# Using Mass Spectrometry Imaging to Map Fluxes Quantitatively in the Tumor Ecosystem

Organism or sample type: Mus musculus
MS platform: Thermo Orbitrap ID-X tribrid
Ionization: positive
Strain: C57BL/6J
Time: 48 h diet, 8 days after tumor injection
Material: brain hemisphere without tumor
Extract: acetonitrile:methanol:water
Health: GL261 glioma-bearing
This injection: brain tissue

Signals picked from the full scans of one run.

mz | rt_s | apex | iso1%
151.096 | 88 | 1.8e5 | 5
122.096 | 90 | 2.6e5 | -
91.029 | 92 | 1.5e5 | -
122.096 | 94 | 7.4e5 | -
79.042 | 98 | 1.7e5 | -
122.096 | 100 | 1.2e6 | 8
81.045 | 100 | 1.7e5 | 4
92.037 | 101 | 7.7e5 | -
114.066 | 101 | 1.0e5 | -
524.371 | 105 | 1.3e5 | 30
496.340 | 107 | 7.3e5 | 26
499.350 | 107 | 1.7e5 | 26
522.356 | 107 | 1.6e5 | 30
136.112 | 107 | 1.2e5 | -
482.324 | 107 | 9.7e4 | 22
300.290 | 107 | 8.2e4 | -
123.055 | 111 | 8.1e6 | 6
123.054 | 111 | 2.2e6 | -
306.191 | 111 | 2.0e6 | -
271.075 | 111 | 7.3e5 | -
80.049 | 111 | 2.5e5 | -
92.036 | 111 | 2.2e5 | -
80.049 | 111 | 9.0e4 | -
380.256 | 113 | 8.2e4 | -
92.037 | 114 | 7.6e5 | -
79.042 | 114 | 1.7e5 | -
81.045 | 114 | 1.7e5 | -
250.093 | 114 | 8.0e4 | 15
220.118 | 116 | 1.7e6 | 9
202.107 | 116 | 1.2e5 | 7
242.284 | 120 | 9.6e4 | 16
92.037 | 126 | 6.9e5 | -
81.045 | 131 | 1.6e5 | -
246.170 | 131 | 9.1e4 | 13
91.029 | 137 | 1.1e5 | -
141.066 | 140 | 1.6e5 | 9
214.253 | 148 | 2.8e5 | -
269.101 | 150 | 1.8e5 | -
136.062 | 152 | 2.9e6 | 19
236.168 | 152 | 1.4e5 | -
274.116 | 152 | 1.1e5 | -
234.161 | 154 | 1.0e5 | -
268.095 | 155 | 1.4e5 | 22
139.072 | 155 | 1.2e5 | -
232.154 | 155 | 9.0e4 | -
201.039 | 155 | 8.5e4 | -
479.192 | 155 | 8.4e4 | 26
268.104 | 157 | 1.6e7 | 14
273.121 | 157 | 7.1e6 | 29
272.117 | 157 | 1.7e6 | -
271.114 | 157 | 1.6e6 | -
276.131 | 157 | 7.8e5 | -
136.060 | 157 | 6.8e5 | 11
277.134 | 157 | 3.0e5 | 22
274.119 | 157 | 2.5e5 | -
268.100 | 159 | 1.7e6 | 20
271.110 | 159 | 1.7e5 | 31
136.062 | 161 | 4.8e6 | 13
268.098 | 161 | 3.7e5 | -
269.101 | 161 | 3.2e5 | 23
273.114 | 161 | 1.7e5 | -
360.355 | 164 | 5.9e5 | 29
360.352 | 164 | 1.7e5 | 26
114.066 | 170 | 1.6e6 | 3
333.328 | 172 | 5.4e5 | -
362.369 | 172 | 2.7e5 | -
114.066 | 173 | 1.4e6 | 4
360.362 | 177 | 8.4e6 | 27
333.328 | 177 | 1.1e6 | -
114.065 | 177 | 2.6e5 | -
91.029 | 179 | 1.8e5 | -
92.037 | 183 | 8.8e5 | 5
144.982 | 183 | 1.3e5 | -
332.312 | 183 | 1.3e5 | -
104.037 | 183 | 7.8e4 | -
332.325 | 188 | 4.6e6 | 27
91.029 | 188 | 1.5e5 | -
761.588 | 188 | 1.2e5 | -
122.096 | 190 | 2.1e5 | -
305.298 | 190 | 9.5e4 | -
137.045 | 192 | 4.6e6 | -
92.037 | 192 | 9.5e5 | -
137.044 | 192 | 6.9e5 | -
139.052 | 192 | 4.5e5 | -
140.056 | 192 | 2.3e5 | -
332.319 | 194 | 4.5e5 | 29
241.155 | 194 | 1.9e5 | -
91.029 | 194 | 1.2e5 | -
229.155 | 194 | 1.2e5 | -
138.043 | 194 | 8.6e4 | -
141.059 | 195 | 1.1e5 | -
273.084 | 195 | 9.9e4 | -
137.046 | 197 | 8.2e6 | 14
332.325 | 199 | 6.0e6 | 27
137.044 | 199 | 2.0e6 | 10
221.149 | 199 | 4.3e5 | -
140.056 | 199 | 3.3e5 | -
220.145 | 199 | 2.5e5 | -
83.082 | 199 | 2.5e5 | -
159.028 | 199 | 1.7e5 | -
